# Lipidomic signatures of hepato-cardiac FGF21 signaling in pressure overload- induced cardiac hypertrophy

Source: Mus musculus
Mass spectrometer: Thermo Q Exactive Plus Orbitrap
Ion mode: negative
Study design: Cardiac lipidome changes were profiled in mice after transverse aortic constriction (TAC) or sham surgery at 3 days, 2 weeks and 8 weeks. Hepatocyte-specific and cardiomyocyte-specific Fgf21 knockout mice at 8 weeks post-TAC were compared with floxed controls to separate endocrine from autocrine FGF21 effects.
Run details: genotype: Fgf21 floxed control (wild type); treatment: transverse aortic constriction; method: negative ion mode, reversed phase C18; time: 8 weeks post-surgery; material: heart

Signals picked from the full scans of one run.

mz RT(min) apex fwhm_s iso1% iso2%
253.0102 13.14 6.4e4 9 - -
577.0319 13.14 6.4e4 22 - -
842.6295 13.14 6.3e4 5 - -
1006.6060 13.16 3.3e5 5 57 -
925.6633 13.16 2.6e5 4 - -
1005.6066 13.16 2.4e5 5 - -
960.6702 13.16 2.3e5 6 - -
279.1716 13.16 1.4e5 33 - -
246.9998 13.16 1.4e5 45 - -
743.5951 13.16 1.0e5 8 - -
245.0042 13.16 8.4e4 32 - -
551.0336 13.16 8.3e4 75 - -
423.0083 13.16 7.0e4 41 - -
703.0415 13.16 7.0e4 12 - -
163.8885 13.16 6.2e4 11 - -
643.0407 13.16 6.2e4 16 - -
934.6564 13.17 3.5e5 5 49 -
1141.8439 13.17 3.5e5 8 83 48
473.2827 13.17 3.1e5 10 33 -
815.5627 13.17 2.0e5 12 - -
790.5406 13.17 1.5e5 33 56 -
822.6025 13.17 1.3e5 6 - -
323.0136 13.17 1.3e5 18 - -
1007.8973 13.17 1.3e5 5 - -
399.0096 13.17 9.6e4 19 - -
695.5046 13.17 8.9e4 5 - -
356.9994 13.17 8.9e4 59 - -
513.0190 13.17 8.7e4 20 - -
284.9969 13.17 8.0e4 12 - -
393.0193 13.17 8.0e4 9 - -
365.0048 13.17 7.8e4 15 - -
169.0071 13.17 7.7e4 7 - -
673.0514 13.17 7.3e4 20 - -
475.0225 13.17 6.8e4 11 - -
541.0507 13.17 6.7e4 21 - -
331.0227 13.17 6.6e4 7 - -
295.0013 13.17 6.5e4 20 - -
391.0027 13.17 6.1e4 13 - -
503.0154 13.17 6.0e4 17 - -
1044.8572 13.21 4.4e5 8 72 23
709.6468 13.21 2.7e5 9 50 -
626.5481 13.21 2.7e5 7 46 -
598.5171 13.21 2.5e5 7 - -
701.5840 13.21 1.7e5 7 57 -
718.5750 13.21 1.2e5 12 - -
760.5837 13.21 9.4e4 8 - -
176.0706 13.21 8.4e4 42 - -
160.9726 13.21 7.4e4 19 - -
483.0089 13.21 6.9e4 23 - -
641.0446 13.21 6.7e4 20 - -
555.0287 13.21 6.7e4 16 - -
671.0353 13.21 6.1e4 9 - -
979.5914 13.22 3.2e5 5 - -
899.6471 13.22 2.8e5 7 78 -
481.3327 13.22 1.7e5 9 - -
863.6866 13.22 1.6e5 4 - -
723.5358 13.22 1.1e5 10 - -
235.1449 13.22 9.9e4 30 - -
152.9956 13.22 9.0e4 72 - -
784.5878 13.22 8.0e4 9 - -
317.0068 13.22 7.7e4 7 - -
327.0076 13.22 7.6e4 16 - -
1024.8883 13.22 7.5e4 12 - -
173.1001 13.22 6.5e4 20 - -
627.0459 13.22 6.4e4 15 - -
581.0442 13.22 6.2e4 16 - -
517.0307 13.22 6.2e4 12 - -
707.0534 13.22 6.2e4 13 - -
230.9873 13.24 8.1e4 28 - -
182.9864 13.24 7.4e4 28 - -
255.0260 13.24 7.2e4 33 - -
611.0343 13.24 6.9e4 86 - -
537.0178 13.24 6.4e4 20 - -
653.0450 13.24 6.3e4 13 - -
557.0255 13.24 6.1e4 22 - -
223.1083 13.24 6.1e4 8 - -
730.5771 13.26 3.7e5 4 38 -
851.6135 13.26 9.2e4 6 - -
363.0294 13.26 8.8e4 8 - -
625.0501 13.26 7.4e4 62 - -
445.0319 13.26 7.3e4 31 - -
194.9877 13.26 6.2e4 10 - -
821.4130 13.27 2.8e5 3 - -
150.8883 13.27 2.6e5 10 - -
818.4128 13.27 2.2e5 3 - -
210.8478 13.27 2.0e5 14 - -
152.8853 13.27 9.8e4 29 - -
545.0256 13.27 8.3e4 51 - -
565.0492 13.27 7.8e4 12 - -
816.5651 13.27 7.6e4 9 - -
353.0047 13.27 7.1e4 6 - -
211.8462 13.27 7.0e4 12 - -
178.8577 13.28 4.4e5 6 - -
176.8583 13.28 1.7e5 5 - -
877.6298 13.28 1.7e5 7 53 -
854.5025 13.28 1.4e5 5 - -
211.8493 13.28 1.4e5 11 - -
613.0507 13.28 7.7e4 8 - -
367.0205 13.28 7.2e4 41 - -
591.0476 13.28 7.0e4 18 - -
449.0236 13.28 6.9e4 18 - -
298.9963 13.28 6.9e4 7 - -
591.0278 13.28 6.6e4 6 - -
645.0575 13.28 6.1e4 8 - -
679.0593 13.28 6.0e4 10 - -
883.6928 13.29 1.5e5 6 76 -
381.0200 13.29 7.4e4 33 - -
903.5066 13.29 6.9e4 4 - -
806.6084 13.31 3.5e5 4 52 -
816.5929 13.31 2.8e5 4 54 -
872.6177 13.31 2.4e5 4 71 -
769.6235 13.31 1.2e5 4 - -
792.5921 13.31 1.0e5 3 - -
208.8485 13.31 1.0e5 16 - -
369.0363 13.31 7.9e4 64 - -
367.0042 13.31 7.3e4 18 - -
455.0142 13.31 6.8e4 25 - -
659.0358 13.31 6.5e4 6 - -
505.0124 13.31 6.0e4 9 - -
1187.7523 13.32 2.3e5 8 59 -
832.6099 13.32 2.0e5 16 - -
743.6087 13.32 1.4e5 3 - -
351.0091 13.32 1.3e5 43 - -
453.0182 13.32 7.5e4 5 - -
593.0433 13.32 7.4e4 37 - -
301.0116 13.32 7.0e4 27 - -
483.0455 13.32 7.0e4 16 - -
567.0280 13.32 6.9e4 8 - -
421.0122 13.32 6.8e4 17 - -
541.0310 13.32 6.4e4 21 - -
657.0565 13.32 6.0e4 5 - -
860.6843 13.33 2.8e5 6 - -
971.6544 13.33 1.7e5 9 - -
174.9550 13.33 1.1e5 20 - -
247.1086 13.33 6.5e4 13 - -
936.6714 13.34 1.3e5 6 57 -
628.5448 13.36 3.2e5 4 - -
178.9768 13.36 6.2e4 11 - -
910.6558 13.38 1.6e5 6 68 -
214.9931 13.38 9.4e4 68 - -
854.5925 13.38 7.4e4 31 - -
190.8583 13.38 7.1e4 9 - -
782.6064 13.38 6.4e4 5 - -
242.9057 13.40 3.6e5 16 - -
243.8241 13.40 3.2e5 16 - -
240.8251 13.40 3.0e5 12 - -
336.8563 13.40 2.5e5 11 - -
201.8582 13.40 1.9e5 11 - -
248.8257 13.40 1.9e5 9 - -
242.8233 13.40 1.8e5 15 - -
176.8584 13.40 1.7e5 11 - -
171.8842 13.40 1.5e5 10 - -
726.5817 13.40 1.3e5 4 - -
198.8636 13.40 1.1e5 11 - -
335.8567 13.40 8.6e4 14 - -
216.8532 13.40 8.4e4 12 - -
230.9881 13.40 7.5e4 9 - -
569.0243 13.40 7.4e4 60 - -
247.8237 13.40 6.9e4 7 - -
205.0086 13.40 6.3e4 21 - -
177.9075 13.40 6.3e4 10 - -
335.0142 13.40 5.9e4 12 - -
244.8229 13.41 3.3e5 11 - -
804.5928 13.41 3.3e5 3 - -
333.8566 13.41 2.1e5 11 - -
258.9009 13.41 1.4e5 12 - -
387.0269 13.41 1.0e5 41 - -
212.9974 13.41 8.3e4 79 - -
173.8813 13.41 7.3e4 7 - -
661.0316 13.41 7.1e4 31 - -
279.0064 13.43 6.3e4 87 - -
804.5815 13.44 3.7e5 4 - -
798.6030 13.44 3.1e5 6 55 -
912.6715 13.44 2.4e5 7 - -
876.6774 13.44 1.1e5 11 - -
368.9998 13.44 8.2e4 28 - -
445.0122 13.44 6.3e4 11 - -
654.5608 13.47 3.2e5 4 - -
217.8777 13.47 2.5e5 11 - -
199.8502 13.47 2.3e5 11 - -
850.6672 13.47 1.3e5 5 - -
391.0024 13.47 6.5e4 9 - -
513.0363 13.47 6.0e4 28 - -
247.8922 13.49 3.2e5 11 - -
806.6080 13.49 1.9e5 6 - -
218.8772 13.49 9.8e4 14 - -
246.8949 13.49 9.4e4 11 - -
332.8558 13.49 8.4e4 15 - -
224.9952 13.49 7.8e4 32 - -
249.8919 13.49 6.9e4 10 - -
537.0178 13.49 6.1e4 11 - -
531.0271 13.49 6.1e4 18 - -
907.6945 13.51 8.2e4 5 - -
713.6211 13.52 1.3e5 10 51 -
169.0071 13.52 7.2e4 140 - -
827.5993 13.52 6.7e4 9 - -
785.6576 13.54 4.0e5 5 46 14
835.6482 13.54 4.0e5 6 49 27
993.6074 13.54 1.7e5 6 - -
726.6376 13.54 9.8e4 11 - -
211.8475 13.54 8.4e4 18 - -
1111.8469 13.54 7.2e4 9 - -
840.6231 13.54 6.6e4 14 - -
1007.8982 13.54 6.4e4 13 - -
247.1087 13.54 6.2e4 20 - -
471.0088 13.54 5.9e4 19 - -
877.7030 13.56 2.5e5 5 72 -
994.6068 13.56 2.5e5 6 76 23
913.6635 13.56 1.9e5 6 59 -
751.5671 13.56 8.9e4 8 - -
710.6507 13.56 8.7e4 6 - -
637.5897 13.57 3.6e5 8 40 -
786.6500 13.57 1.4e5 8 42 -
848.6391 13.57 9.0e4 7 - -
453.0185 13.57 6.5e4 22 - -
231.9314 13.57 6.5e4 64 - -
223.0194 13.57 6.3e4 27 - -
1125.8624 13.57 6.2e4 9 - -
874.6548 13.58 1.6e5 9 - -
655.5838 13.58 7.4e4 7 - -
557.0446 13.58 6.6e4 6 - -
631.0416 13.58 6.5e4 29 - -
461.0436 13.58 6.0e4 19 - -
856.6239 13.59 3.2e5 4 67 19
798.6032 13.59 2.6e5 5 70 -
640.5893 13.59 2.3e5 3 - -
176.8583 13.59 1.3e5 5 - -
401.0426 13.59 6.1e4 20 - -
180.9884 13.61 1.1e5 53 - -
271.0212 13.61 6.2e4 17 - -
242.9058 13.62 3.3e5 15 - -
178.8577 13.62 2.3e5 7 - -
860.6190 13.62 1.9e5 3 - -
654.5800 13.62 1.4e5 9 - -
1024.7394 13.62 9.0e4 6 55 -
174.8869 13.62 6.5e4 15 - -
199.8502 13.64 3.0e5 8 - -
249.8919 13.64 1.2e5 14 - -
353.2163 13.64 6.0e4 6 - -
192.8895 13.65 2.4e5 70 - -
727.6217 13.65 1.7e5 4 - -
335.8568 13.65 1.1e5 15 - -
710.6313 13.66 3.1e5 4 44 -
210.8479 13.66 1.5e5 23 - -
247.8988 13.66 6.3e4 11 - -
244.8229 13.68 3.4e5 15 - -
217.8777 13.69 4.2e5 12 - -
201.8582 13.69 2.0e5 15 - -
820.6453 13.69 1.7e5 7 46 -
786.6028 13.69 1.2e5 5 - -
176.8583 13.69 1.1e5 4 - -
846.6602 13.69 7.1e4 6 - -
195.8101 13.69 6.9e4 11 - -
197.8071 13.69 6.6e4 11 - -
1056.7413 13.69 6.5e4 7 - -
247.8922 13.71 4.2e5 15 - -
190.8583 13.71 1.4e5 12 - -
197.8514 13.71 1.2e5 11 - -
808.6228 13.71 1.2e5 6 - -
798.5924 13.71 7.2e4 5 - -
385.0314 13.71 6.6e4 23 - -
639.0289 13.71 6.4e4 14 - -
684.6158 13.72 4.0e5 6 47 -
240.8251 13.72 3.0e5 16 - -
171.8842 13.72 2.6e5 12 - -
701.6061 13.72 2.1e5 6 35 -
515.0519 13.72 7.0e4 48 - -
336.8564 13.74 2.3e5 16 - -
248.8257 13.74 1.9e5 15 - -
242.8234 13.74 1.9e5 15 - -
219.8748 13.74 1.5e5 12 - -
173.8813 13.74 8.8e4 10 - -
192.8554 13.74 8.6e4 11 - -
874.7004 13.76 3.3e5 4 - -
832.6251 13.76 1.7e5 6 58 -
246.8949 13.76 1.4e5 13 - -
180.9724 13.76 7.5e4 15 - -
337.2062 13.76 6.3e4 15 - -
177.8879 13.76 6.0e4 9 - -
232.9296 13.76 5.9e4 35 - -
1055.7345 13.77 9.1e4 5 - -
230.9880 13.77 6.6e4 7 - -
806.6082 13.78 3.7e5 4 59 -
792.5825 13.78 3.1e5 3 48 -
848.6958 13.78 2.4e5 4 - -
836.6184 13.78 2.3e5 3 - -
962.6870 13.78 2.3e5 4 53 -
900.6715 13.78 1.8e5 5 49 -
1018.7430 13.78 1.7e5 4 - -
176.8582 13.78 1.1e5 7 - -
199.8502 13.80 2.4e5 7 - -
627.0290 13.80 7.1e4 49 - -
178.9767 13.80 6.4e4 16 - -
885.7076 13.81 2.4e5 5 69 -
397.2275 13.82 6.0e4 32 - -
799.6744 13.84 4.0e5 5 50 -
742.6326 13.84 2.0e5 6 - -
746.6136 13.84 1.6e5 23 58 -
725.6422 13.84 1.6e5 6 - -
839.6199 13.84 1.5e5 7 56 -
473.2830 13.84 1.4e5 7 37 -
695.5045 13.84 8.7e4 12 - -
713.6212 13.84 8.2e4 14 - -
231.0047 13.84 7.8e4 89 - -
609.0386 13.84 7.2e4 92 - -
638.5932 13.84 7.1e4 8 - -
326.1842 13.84 6.9e4 70 - -
367.0040 13.84 6.8e4 21 - -
563.0163 13.84 6.5e4 42 - -
363.0299 13.84 6.4e4 6 - -
191.0817 13.84 6.4e4 58 - -
397.0113 13.84 6.3e4 32 - -
654.5803 13.84 6.2e4 10 - -
641.0450 13.84 6.2e4 13 - -
503.0153 13.84 6.0e4 24 - -
799.6612 13.86 3.1e5 5 - -
927.6798 13.86 2.6e5 6 52 -
1008.6221 13.86 2.2e5 7 72 37
598.5172 13.86 2.0e5 9 29 -
862.6548 13.86 1.8e5 9 53 -
758.6082 13.86 1.6e5 7 - -
1007.6231 13.86 1.6e5 5 - -
205.0086 13.86 7.4e4 11 - -
1125.8635 13.86 7.2e4 7 - -
627.5518 13.86 7.0e4 22 - -
543.0467 13.86 6.9e4 60 - -
284.9971 13.86 6.0e4 71 - -
495.0289 13.86 6.0e4 10 - -
860.5916 13.87 2.3e5 10 42 -
808.6240 13.87 2.0e5 5 - -
889.6745 13.87 1.3e5 12 - -
1139.8786 13.87 9.4e4 7 59 -
455.0148 13.87 7.2e4 21 - -
413.0261 13.87 6.6e4 16 - -
499.0213 13.87 6.5e4 8 - -
599.0348 13.87 6.2e4 39 - -
483.0090 13.87 5.9e4 59 - -
1100.7702 13.88 2.2e5 4 74 31
782.6076 13.88 2.0e5 5 50 -
265.0107 13.88 8.1e4 108 - -
365.0248 13.88 7.9e4 58 - -
764.6076 13.88 7.5e4 5 - -
264.9909 13.88 7.4e4 130 - -
577.0319 13.88 6.9e4 68 - -
623.0542 13.88 6.8e4 59 - -
164.9958 13.88 6.8e4 140 - -
421.0122 13.88 6.2e4 25 - -
445.0121 13.88 6.1e4 22 - -
571.0411 13.88 6.0e4 7 - -
874.6342 13.89 3.7e5 4 62 -
749.5887 13.89 3.3e5 4 55 -
176.8583 13.89 1.7e5 7 - -
248.9955 13.89 6.1e4 3 - -
1000.7390 13.91 1.9e5 5 60 -
202.9930 13.91 7.9e4 108 - -
513.0191 13.91 6.8e4 60 - -
417.0174 13.91 6.7e4 25 - -
888.6713 13.92 2.2e5 13 - -
629.0250 13.94 6.1e4 10 - -
199.8502 13.95 2.2e5 7 - -
236.9300 13.95 1.9e5 84 - -
246.8945 13.95 1.4e5 6 - -
230.9313 13.95 1.3e5 72 - -
938.6872 13.95 1.3e5 7 58 -
291.0075 13.95 1.2e5 147 - -
1026.7547 13.95 9.6e4 6 - -
152.8854 13.95 6.7e4 27 - -
321.0182 13.95 6.6e4 54 - -
391.0022 13.95 6.6e4 22 - -
429.0371 13.95 6.5e4 30 - -
176.8583 13.97 1.6e5 7 - -
355.0203 13.97 1.4e5 122 - -
172.8887 13.97 8.9e4 97 - -
479.0339 13.97 8.6e4 74 - -
715.6214 13.97 8.5e4 4 - -
511.0403 13.97 8.4e4 199 - -
431.0162 13.97 7.7e4 29 - -
300.9920 13.97 7.6e4 83 - -
399.0103 13.97 7.1e4 20 - -
315.0278 13.97 7.1e4 9 - -
230.9879 13.97 6.7e4 8 - -
206.9879 13.97 6.6e4 129 - -
527.0349 13.97 6.0e4 32 - -
159.9744 13.98 2.6e5 87 - -
698.6313 13.98 1.6e5 6 - -
259.0010 13.98 1.2e5 139 - -
176.8866 13.98 1.1e5 46 - -
234.9997 13.98 7.8e4 164 - -
365.0047 13.98 7.6e4 22 - -
319.0026 13.98 7.2e4 207 - -
535.0221 13.98 7.0e4 7 - -
245.0040 13.98 6.8e4 18 - -
242.9881 13.98 6.4e4 6 - -
435.0276 13.98 6.2e4 33 - -
1007.7337 14.00 2.2e5 5 82 -
1011.8724 14.00 1.5e5 5 - -
826.6344 14.00 1.3e5 5 - -
234.9292 14.00 1.3e5 68 - -
1076.7704 14.00 1.3e5 5 106 -
160.9727 14.00 7.7e4 69 - -
